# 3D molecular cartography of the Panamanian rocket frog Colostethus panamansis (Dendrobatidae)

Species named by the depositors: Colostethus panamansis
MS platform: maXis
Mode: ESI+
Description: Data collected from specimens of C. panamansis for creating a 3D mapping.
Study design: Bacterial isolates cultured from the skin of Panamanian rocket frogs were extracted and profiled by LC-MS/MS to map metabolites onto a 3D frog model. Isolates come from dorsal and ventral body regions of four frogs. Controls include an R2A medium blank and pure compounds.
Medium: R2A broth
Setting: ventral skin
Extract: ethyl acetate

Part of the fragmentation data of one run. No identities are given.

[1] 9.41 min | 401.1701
167.0691:36 217.0842:37 248.0849:20 269.0797:28 291.1017:26 308.0992:25 315.0860:100 316.0897:23 330.1079:65 337.1078:27 343.1135:23 353.1003:31 368.1271:25 383.1488:51

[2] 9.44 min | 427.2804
123.0791:51 139.0772:45 149.0999:46 151.0829:53 161.1335:48 183.0630:60 195.0981:56 205.1187:42 211.0906:48 245.1384:93 253.1366:49 410.2189:48 425.2162:62 425.2521:100

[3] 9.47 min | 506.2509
133.0671:11 135.0787:4 137.0574:7 147.0812:4 161.0622:4 163.0728:9 185.0932:5 228.1264:4 235.0739:11 255.1002:10 277.1241:10 281.1001:4 309.1506:100 310.1524:12

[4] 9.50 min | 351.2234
99.0667:23 107.0490:26 123.0049:24 131.0699:22 149.0948:24 157.1044:24 203.0905:26 207.1007:37 251.1617:23 290.1736:27 293.1369:23 309.2067:25 349.1667:72 349.1934:100

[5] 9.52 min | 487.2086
107.0492:16 133.0648:19 147.0408:7 147.0786:8 153.0542:17 177.0547:31 178.0615:27 179.0681:11 185.0952:10 191.0717:12 271.0992:11 325.1439:100 326.1470:23 444.3522:15

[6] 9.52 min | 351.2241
125.0852:15 151.0376:16 153.0873:22 187.0981:18 189.0956:16 201.0760:17 203.0696:21 207.1538:17 241.0764:17 279.0571:15 288.1378:16 297.1599:15 333.2072:28 349.2007:100

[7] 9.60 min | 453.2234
109.0681:6 125.0965:9 209.0769:100 210.0812:8 243.1288:7 245.1369:21 265.1020:26 267.1205:11 269.1419:8 336.1973:6 363.2266:6 393.2269:10 451.2357:24 451.2631:25

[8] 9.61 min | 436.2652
111.0772:9 125.0953:37 157.0853:26 171.0986:19 175.0929:11 189.1115:26 213.1125:59 227.1277:100 231.1224:51 245.1385:61 383.2105:15 401.2182:39 433.2679:12 434.2807:10

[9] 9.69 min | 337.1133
109.0620:5 121.0987:7 123.1169:3 125.0804:3 137.0898:3 139.0842:4 167.0667:5 193.0751:3 207.0619:4 211.0875:4 228.9979:5 258.2683:4 335.1827:100 337.1086:19

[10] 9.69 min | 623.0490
289.9428:8 331.9537:11 351.9625:12 353.9579:6 393.9707:26 413.9771:15 415.9737:10 455.9852:22 457.9819:6 475.9921:24 477.9904:37 540.0054:100 541.0115:16 558.0170:29

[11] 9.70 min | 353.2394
125.0605:4 125.0957:5 287.1232:3 333.2079:4 351.2139:100

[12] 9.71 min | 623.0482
289.9427:5 291.9377:5 331.9540:8 351.9593:7 393.9710:19 413.9782:13 415.9709:15 455.9878:17 457.9831:7 475.9937:22 477.9897:33 540.0061:100 541.0060:13 558.0178:34
